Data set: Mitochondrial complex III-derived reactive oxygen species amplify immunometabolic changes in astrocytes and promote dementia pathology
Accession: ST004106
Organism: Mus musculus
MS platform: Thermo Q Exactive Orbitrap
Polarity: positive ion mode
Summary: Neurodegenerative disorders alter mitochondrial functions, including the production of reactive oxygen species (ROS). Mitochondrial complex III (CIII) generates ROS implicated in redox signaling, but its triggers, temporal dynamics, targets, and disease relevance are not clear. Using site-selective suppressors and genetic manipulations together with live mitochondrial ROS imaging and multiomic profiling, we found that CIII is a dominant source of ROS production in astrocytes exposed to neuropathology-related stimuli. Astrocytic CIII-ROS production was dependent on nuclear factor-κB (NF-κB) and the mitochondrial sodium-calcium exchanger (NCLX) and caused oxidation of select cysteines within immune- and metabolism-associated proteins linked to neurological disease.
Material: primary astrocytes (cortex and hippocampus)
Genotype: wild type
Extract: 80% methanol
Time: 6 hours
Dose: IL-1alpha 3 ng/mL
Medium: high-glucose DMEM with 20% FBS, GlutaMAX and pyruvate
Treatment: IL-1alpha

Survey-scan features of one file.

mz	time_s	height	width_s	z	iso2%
335.073	738	5.6e5	10	1	-
706.064	738	4.0e5	8	1	-
126.055	739	1.1e6	32	1	-
243.074	739	6.5e5	12	1	-
263.027	739	5.8e5	44	-	-
274.092	739	4.9e5	8	1	-
292.102	739	4.9e5	8	1	-
357.933	742	2.1e6	20	1	13
140.011	744	3.7e6	17	1	1
414.883	744	3.6e6	23	1	12
98.984	744	2.5e6	17	-	-
196.961	744	1.3e6	14	-	-
300.983	744	8.2e5	27	1	-
116.011	744	7.1e5	16	-	-
192.032	746	2.0e7	14	1	5
146.027	746	3.1e6	14	1	4
336.893	746	1.3e6	32	-	-
416.860	747	4.3e6	28	1	2
400.900	747	9.0e5	27	-	-
433.886	748	1.6e6	29	1	3
162.076	756	1.6e6	9	-	-
148.060	757	4.7e6	9	1	-
243.026	759	8.5e5	18	-	-
291.129	764	4.5e6	12	1	1
324.128	767	4.7e5	11	1	-
438.842	768	1.1e6	44	1	-
243.074	770	5.0e5	22	1	-
186.016	782	1.3e6	12	1	-
310.113	782	1.0e6	15	1	3
203.150	785	1.3e6	26	1	-
725.925	788	1.3e6	22	1	17
258.110	789	5.9e5	35	-	-
83.060	791	2.8e6	60	-	-
508.002	794	1.2e7	16	1	3
206.077	794	2.1e6	271	1	14
627.948	794	1.7e6	17	1	17
570.998	795	6.6e6	15	1	17
529.971	795	5.3e6	13	1	15
165.051	795	3.6e6	45	1	15
546.998	795	8.3e5	13	1	15
183.061	795	4.1e5	159	1	17
212.095	796	5.2e6	27	1	5
584.088	796	3.2e6	15	1	5
136.062	796	1.9e6	36	1	-
225.072	796	4.0e5	273	-	-
405.009	797	2.5e6	16	1	3
194.084	799	4.1e5	52	-	-
422.035	800	1.8e6	18	-	-
277.103	810	4.5e5	15	1	-
248.076	812	1.9e6	34	1	2
414.883	816	4.5e5	55	-	-
404.025	823	4.2e5	14	1	-
189.159	826	2.4e6	18	1	-
613.158	828	5.1e6	14	1	9
635.141	828	6.0e5	16	1	10
136.062	833	8.3e5	222	-	-
187.000	833	4.4e5	14	-	-
355.018	851	7.0e5	13	1	-
142.948	852	4.3e5	31	-	-
83.060	864	1.8e6	41	-	-
258.110	865	2.0e6	5	1	-
132.077	865	9.0e5	5	-	-
162.076	865	6.0e5	5	-	-
502.001	866	1.5e6	16	1	4
547.971	866	9.8e5	15	1	15
484.975	866	9.8e5	15	1	4
523.971	866	5.5e5	18	1	12
506.944	866	4.3e5	15	1	18
483.991	882	1.3e6	17	1	3
505.959	882	6.0e5	17	-	-
133.097	884	1.6e6	28	1	-
116.070	884	9.3e5	31	1	-
251.160	884	7.4e5	23	1	-
104.070	889	1.2e6	291	-	-
316.051	889	7.5e5	17	1	15
215.016	889	5.4e5	14	1	-
297.056	889	4.7e5	17	1	13
165.051	892	3.2e6	78	-	-
144.102	892	7.6e5	8	-	-
144.102	902	1.3e6	19	1	-
161.128	903	9.2e6	23	1	-
167.048	907	4.7e5	28	-	-
246.181	912	2.3e6	23	1	1
466.112	921	1.6e6	14	1	3
523.997	925	8.0e5	18	1	4
165.051	941	3.3e6	53	-	-
163.133	943	3.8e6	317	-	-
229.103	943	4.2e5	28	-	-
130.086	945	1.4e7	20	1	-
147.113	946	6.6e7	20	1	-
84.081	946	6.8e5	22	-	-
358.200	947	5.3e5	18	1	-
169.094	948	8.9e5	30	-	-
129.102	948	7.9e5	20	1	-
598.067	948	6.8e5	16	1	-
147.119	948	4.5e5	22	-	-
148.110	950	5.0e5	20	1	-
320.217	951	5.9e5	41	-	-
114.091	952	1.0e6	430	-	-
152.047	964	8.4e5	106	-	-
83.060	967	1.9e6	52	-	-
175.110	969	5.3e5	15	-	-
165.051	971	3.5e6	106	1	-
83.060	971	1.8e6	6	-	-
175.111	974	6.5e5	28	-	-
175.119	976	8.8e7	28	1	-
118.086	976	7.3e6	84	-	-
176.116	976	1.3e6	28	1	3
158.092	976	6.0e5	13	1	7
130.097	976	3.9e5	28	-	-
197.101	977	9.7e5	23	-	-
163.133	979	4.1e6	106	-	-
175.125	979	4.5e5	25	-	-
158.092	980	5.7e5	11	-	-
167.048	980	5.2e5	142	1	-
83.060	983	1.9e6	19	-	-
81.045	984	4.9e5	79	-	-
189.134	997	1.0e6	27	1	-
322.076	1012	2.1e6	14	1	2
344.058	1012	1.3e6	14	1	2
142.948	1050	4.9e5	96	-	-
186.034	1052	5.5e5	164	-	-
